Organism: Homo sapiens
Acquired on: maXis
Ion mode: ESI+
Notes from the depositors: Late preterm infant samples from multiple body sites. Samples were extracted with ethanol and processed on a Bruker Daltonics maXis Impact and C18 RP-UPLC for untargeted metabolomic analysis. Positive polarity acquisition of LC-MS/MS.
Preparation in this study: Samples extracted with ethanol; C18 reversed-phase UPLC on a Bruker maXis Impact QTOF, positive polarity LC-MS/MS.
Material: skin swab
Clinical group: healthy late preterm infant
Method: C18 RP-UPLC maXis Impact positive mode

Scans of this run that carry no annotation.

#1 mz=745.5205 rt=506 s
745.520:100 743.479:3 365.143:3

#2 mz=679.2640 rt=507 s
365.142:100 337.110:53 366.144:24 338.114:13 309.285:7 367.148:3 677.426:2 677.474:2 243.104:2 339.118:1 676.499:1 310.290:1

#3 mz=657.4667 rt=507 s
657.466:100 655.445:2 337.109:1 654.432:1 655.379:1

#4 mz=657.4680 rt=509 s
657.463:100 337.110:6 655.453:3

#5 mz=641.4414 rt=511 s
641.444:100 337.110:11 325.200:10 639.386:4 338.110:3 639.881:2

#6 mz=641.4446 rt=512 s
641.443:100 325.202:7 337.111:6 639.388:3 639.427:2 638.369:2 638.936:2 175.136:2 505.332:2

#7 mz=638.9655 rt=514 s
325.204:100 337.109:46 447.297:29 175.136:28 233.177:25 389.257:23 636.425:21 309.280:20 635.436:19 505.336:19

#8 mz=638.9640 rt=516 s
337.109:100 325.207:89 637.446:63 505.358:34 637.375:30 233.184:28 563.390:27 133.086:27

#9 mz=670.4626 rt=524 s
670.463:100 667.403:5 667.518:3 365.144:2 668.516:2 668.408:2 117.094:2 337.113:2

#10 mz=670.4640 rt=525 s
670.465:100 667.410:2 668.415:2 365.146:1 447.299:1 563.391:1 337.111:1

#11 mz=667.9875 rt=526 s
389.259:100 505.350:100 665.421:88 365.136:81 337.109:80 664.470:73 666.433:68

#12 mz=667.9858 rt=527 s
365.137:100 665.430:69 505.353:64 447.289:62 325.205:61 665.476:56 186.128:50 117.094:45 337.110:43 664.470:43 233.181:42 621.430:42 563.395:38

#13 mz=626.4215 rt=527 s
623.041:100 624.044:28 626.417:12 541.016:10 559.026:4 478.999:4 622.034:3 477.996:3 623.385:3 540.015:2 542.020:2 456.993:2 415.989:2 331.961:1 477.002:1 456.000:1 393.973:1 394.978:1 480.000:1 475.997:1 337.112:1

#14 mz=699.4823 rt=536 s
699.485:100 337.103:3 697.472:2

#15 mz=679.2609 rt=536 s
365.140:100 337.109:46 366.142:21 338.113:11 367.146:5 117.091:4 339.120:3 175.137:3 108.085:2 677.430:2 115.077:2 137.108:2 157.123:2 365.080:2 87.044:1 99.079:1

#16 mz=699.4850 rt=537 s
699.485:100 337.114:2 186.126:2 384.324:1 389.251:1 175.134:1

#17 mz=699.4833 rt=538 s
699.484:100 447.301:1 337.108:1 505.343:1 117.092:1 389.259:1 506.364:1 696.465:1 186.128:1 697.391:1 665.598:1 175.136:1 157.116:1 621.436:1

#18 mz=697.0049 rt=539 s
505.338:100 695.476:77 447.295:73 337.109:72 693.464:59 621.431:58 389.252:51 117.094:50 563.387:45 175.136:44 679.473:41 622.428:41 311.301:40 233.178:37 694.478:36

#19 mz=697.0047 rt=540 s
337.110:100 693.460:97 694.454:88 175.133:67 117.091:64 331.216:59 505.344:59 561.366:57 563.378:55 621.428:55 186.125:52 447.298:48 695.476:47 429.296:38 506.344:37 679.465:35

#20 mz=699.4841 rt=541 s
699.485:100 384.331:19 401.358:11 665.604:8 385.331:4 666.612:3 117.090:2 337.112:2 402.360:2 355.295:2 447.300:2 389.255:1 505.339:1 157.106:1 563.387:1 186.121:1 175.133:1 131.084:1 313.198:1 105.072:1

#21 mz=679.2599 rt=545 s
365.140:100 337.109:44 381.388:23 366.144:21 645.639:21 338.113:10 677.449:6 364.362:5 367.146:4 382.395:4 646.637:4 117.093:3 108.085:3 663.652:2 115.076:2 365.369:2 175.133:2 79.064:1 100.114:1 365.046:1 339.115:1 87.046:1

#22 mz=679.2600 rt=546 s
365.140:100 337.109:45 366.142:22 381.388:18 645.638:15 338.112:11 677.435:6 646.637:5 382.392:5 364.363:3 367.147:2 108.087:2 381.339:2 663.638:2 87.046:2 339.111:2 99.082:2 117.094:2 664.653:1 175.132:1 100.114:1 365.019:1

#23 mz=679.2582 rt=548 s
365.139:100 337.108:52 366.145:24 381.388:11 338.112:10 645.637:8 677.426:4 382.396:3 367.143:2 364.359:2 646.639:2 339.110:2 365.062:2 647.652:1 663.641:1

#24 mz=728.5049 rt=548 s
728.506:100 725.491:2 117.092:2 563.388:2 447.303:2 724.987:2 505.342:2 725.982:1

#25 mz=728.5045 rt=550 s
728.505:100 505.344:2 117.090:2 621.426:1 389.254:1 186.123:1 175.136:1 447.296:1 563.383:1 157.107:1 564.386:1 337.103:1 724.967:1 371.247:1 331.208:1 448.302:1 622.426:1

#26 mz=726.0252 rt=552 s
337.105:100 389.254:68 723.396:45 505.339:37 724.404:36 175.138:34 621.436:34 724.486:28 313.209:24 447.297:23 233.176:22 506.352:22 563.377:22 564.384:21 186.125:20 291.212:20

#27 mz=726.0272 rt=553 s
337.108:100 505.335:41 679.477:39 389.252:37 186.126:33 621.416:30 117.089:28 563.394:27 447.296:25 331.219:24 723.396:23 157.106:23 175.132:22 724.470:21 448.302:18

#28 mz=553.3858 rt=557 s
553.386:100 550.635:16 551.640:8

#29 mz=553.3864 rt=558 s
553.388:100 550.639:17 551.638:9 550.593:4

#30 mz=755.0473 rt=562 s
505.336:100 621.422:90 447.297:81 679.468:60 157.103:49 563.393:47 117.092:47 389.250:46 233.175:40 186.125:34 215.149:34 115.073:33 175.136:33 506.338:31 331.207:27 337.107:26

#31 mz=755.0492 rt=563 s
447.303:100 233.177:76 563.383:76 679.467:67 737.495:57 389.251:56 505.335:52 621.428:49 157.122:47 117.092:45 175.136:35

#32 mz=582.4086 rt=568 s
582.407:100 579.353:7 558.027:2

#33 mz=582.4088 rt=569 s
582.408:100 579.351:4 558.023:3 580.351:2 579.409:2

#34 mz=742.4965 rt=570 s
742.500:100 117.091:12 115.077:10 561.371:10 621.424:9 389.252:9 387.242:8 563.385:8 445.281:7 505.337:7 186.127:6 365.143:6 679.471:6 331.212:5 738.515:5 719.510:5 737.507:4 337.092:4 311.187:4 173.119:4

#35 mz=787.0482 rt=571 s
787.048:100 785.532:4 117.090:3 337.108:3 273.188:2 505.342:2 758.036:2 563.373:2

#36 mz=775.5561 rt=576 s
447.297:100 389.256:85 505.339:83 563.381:69 621.425:64 175.135:60 117.091:55 679.465:52 115.076:40 233.176:35 737.512:33 331.209:32 157.104:31 186.124:30 313.200:27 157.123:24 738.514:23 448.301:23 564.386:22 445.280:21 506.340:19 99.080:18

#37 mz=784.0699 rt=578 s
447.292:100 679.461:86 621.424:84 389.266:75 563.383:71 737.501:69 175.140:67 505.336:66 157.105:54 115.080:53 563.356:50 186.128:48 117.095:45 622.429:45 313.205:45

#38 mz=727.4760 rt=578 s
727.479:100 337.097:6 87.042:5 704.473:5 704.973:5

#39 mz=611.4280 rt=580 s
611.428:100 423.368:3 609.352:2 337.103:2

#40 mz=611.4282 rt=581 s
611.430:100 423.369:3 173.155:1

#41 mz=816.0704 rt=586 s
816.068:100 814.557:11 389.252:2 505.336:2 186.127:2 737.511:2 563.383:2 447.297:2 621.418:1 117.090:1 679.468:1 337.112:1 175.131:1 215.147:1 796.553:1 448.305:1 331.210:1 365.132:1 157.121:1

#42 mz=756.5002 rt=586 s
756.499:100 337.104:5 733.493:5

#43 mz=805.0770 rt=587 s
117.091:100 447.296:92 389.252:73 679.466:68 505.340:67 563.381:66 175.134:66 621.423:61 737.509:46 115.076:44 157.106:44 331.212:38 233.177:38 795.552:37 186.126:33 561.369:23 622.425:22 371.241:22 506.344:21 448.299:21 564.381:21 313.199:20

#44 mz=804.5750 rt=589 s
447.294:100 621.422:85 117.091:83 563.382:81 505.337:77 389.253:75 679.465:70 175.135:53 157.122:52 331.210:46 795.551:43 115.077:41 313.198:35 737.504:34 186.125:31 233.177:31 680.469:31 564.385:30 503.325:28 561.362:26 619.404:26 448.299:24

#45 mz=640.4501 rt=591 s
640.448:100 325.199:3 337.105:3

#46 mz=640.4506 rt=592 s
640.449:100 337.106:4 325.206:2

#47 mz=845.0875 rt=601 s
845.089:100 843.578:14 117.092:4 447.296:2 679.464:2 505.342:2 563.389:2 157.124:2 737.512:2 506.345:1 389.251:1

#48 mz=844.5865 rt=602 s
844.587:100 337.107:3 505.339:2 679.463:2 621.426:2 563.375:2 389.249:2 447.298:2 737.513:2

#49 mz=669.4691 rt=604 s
669.471:100 667.412:10 185.136:3 325.197:3

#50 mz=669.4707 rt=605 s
669.470:100 667.406:10 365.142:2

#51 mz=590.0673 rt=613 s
590.068:100 232.114:3 249.064:3 174.075:3 307.106:2 99.079:2 155.079:2 588.404:2 505.339:2 261.136:2 380.245:1

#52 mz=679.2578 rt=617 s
365.139:100 337.107:53 366.144:16 677.405:13 338.110:9 117.090:7 175.135:4 367.144:4 288.879:3 173.158:3

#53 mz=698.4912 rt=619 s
698.491:100 337.108:5

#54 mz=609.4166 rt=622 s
609.416:100 232.115:3 174.074:3 203.092:3 389.248:2 505.333:2 447.293:2 322.721:1

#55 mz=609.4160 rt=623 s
609.414:100 174.071:3 155.079:2 203.095:2 232.117:2 117.092:2 447.292:2 505.332:1 563.377:1 380.252:1 261.141:1 467.311:1 175.135:1 233.176:1 438.287:1 409.264:1 389.256:1 175.071:1

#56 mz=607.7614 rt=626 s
447.298:100 203.092:86 232.119:63 204.096:63 249.066:51 174.075:47 467.305:47 155.079:46 389.249:46 505.330:46 175.093:46 438.289:44 563.380:41 157.123:41 481.235:40 448.301:38 365.151:36 331.211:35 261.127:34 307.104:33 262.138:32

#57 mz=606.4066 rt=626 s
117.090:100 389.251:83 232.111:81 203.091:80 467.300:74 447.294:70 174.076:69 505.332:51 342.225:45 409.774:43 526.362:42 496.829:40 438.311:39 448.297:38 99.080:37 381.246:36 371.241:36 458.306:35 496.328:34 603.407:34 233.113:33 506.340:33

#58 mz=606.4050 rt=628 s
155.079:100 203.096:94 232.115:88 389.257:74 505.341:66 438.296:60 467.813:60 261.138:57 290.158:53 447.294:53 233.114:47 365.146:46 439.295:45 409.275:44 409.772:43 331.216:40 117.091:38 262.128:38 597.319:35 448.302:34 468.318:34 249.067:33

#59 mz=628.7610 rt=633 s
628.763:100 445.288:4 447.300:4 621.420:3 389.253:3 380.242:3

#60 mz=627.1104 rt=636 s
624.036:100 625.040:13 623.034:10 542.016:6 389.248:5 447.295:5 174.075:5 409.266:5 117.090:4 175.134:4 505.335:4 155.080:4 467.314:4 623.939:4 621.423:3 563.378:3 624.402:3 541.015:3 232.111:3 554.372:3 409.769:3 99.081:3

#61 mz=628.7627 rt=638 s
628.761:100 505.339:4 389.255:3 447.296:2 621.428:2 232.118:2 175.071:2 563.377:2 204.093:2 117.093:2 233.113:1 467.312:1 249.065:1 371.241:1 99.079:1 155.076:1 174.073:1 496.334:1 438.790:1 203.092:1 351.230:1 175.136:1

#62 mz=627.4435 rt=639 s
624.037:100 625.037:18 621.423:12 174.072:11 447.297:11 438.293:11 505.334:11 409.273:9 542.015:8 203.092:8 99.078:7 389.250:7 624.374:7 233.114:7 554.372:6 117.090:6 351.227:6 467.314:6 155.079:6 448.298:6 496.833:6 409.766:5

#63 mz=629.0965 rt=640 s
629.097:100 621.427:3 447.293:2 389.257:2 438.290:2 351.223:2 505.342:2 249.064:2 563.373:2 233.114:1 174.078:1 203.093:1 467.307:1 409.267:1 232.115:1 313.202:1 175.134:1 117.090:1 409.770:1 380.751:1 155.080:1 331.211:1
